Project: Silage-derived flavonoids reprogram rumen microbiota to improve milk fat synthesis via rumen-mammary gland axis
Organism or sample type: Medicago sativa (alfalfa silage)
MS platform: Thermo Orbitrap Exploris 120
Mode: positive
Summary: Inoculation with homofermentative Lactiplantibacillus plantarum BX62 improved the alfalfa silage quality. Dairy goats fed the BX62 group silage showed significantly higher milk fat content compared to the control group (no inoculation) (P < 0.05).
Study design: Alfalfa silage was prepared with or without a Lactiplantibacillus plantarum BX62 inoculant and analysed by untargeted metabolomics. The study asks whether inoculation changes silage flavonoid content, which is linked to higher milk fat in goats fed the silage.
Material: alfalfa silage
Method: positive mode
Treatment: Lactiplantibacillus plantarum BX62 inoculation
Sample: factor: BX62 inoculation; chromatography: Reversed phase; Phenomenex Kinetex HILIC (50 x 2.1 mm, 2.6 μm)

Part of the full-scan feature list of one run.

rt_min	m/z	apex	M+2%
5.54	916.7449	2.0e6	23
5.54	551.4667	1.9e6	-
5.55	577.4830	8.6e6	-
5.55	443.2947	4.1e6	-
5.55	552.4846	3.2e6	-
5.55	535.4560	2.0e6	-
5.55	580.5149	1.8e6	-
5.55	557.4364	1.6e6	-
5.55	701.5381	1.6e6	-
5.55	629.4782	1.4e6	-
5.55	73.7178	6.9e6	-
5.55	841.4893	3.5e6	16
5.55	610.4381	2.2e6	-
5.55	826.5368	1.5e6	-
5.56	559.4717	5.5e6	-
5.56	778.5160	4.3e6	-
5.56	73.8293	3.3e6	-
5.56	736.5427	2.5e6	-
5.56	680.4808	1.7e6	-
5.56	750.5592	1.5e6	-
5.57	803.5492	3.9e6	14
5.57	508.4574	2.4e6	-
5.57	536.4889	2.1e6	-
5.57	513.4130	1.9e6	-
5.58	432.3834	2.2e6	-
5.58	491.4306	2.1e6	-
5.59	779.5212	3.3e6	-
5.59	488.4467	1.3e6	-
5.59	737.5454	1.2e6	-
5.60	293.2111	6.2e6	-
5.60	219.1742	2.5e6	-
5.60	111.1999	1.9e6	-
5.60	75.0754	1.6e6	-
5.60	321.3153	5.2e6	-
5.60	583.4731	2.8e6	-
5.60	595.5308	2.6e6	-
5.60	869.4848	2.4e6	-
5.60	560.5040	2.1e6	-
5.60	871.4970	1.4e6	-
5.61	75.0759	3.4e6	-
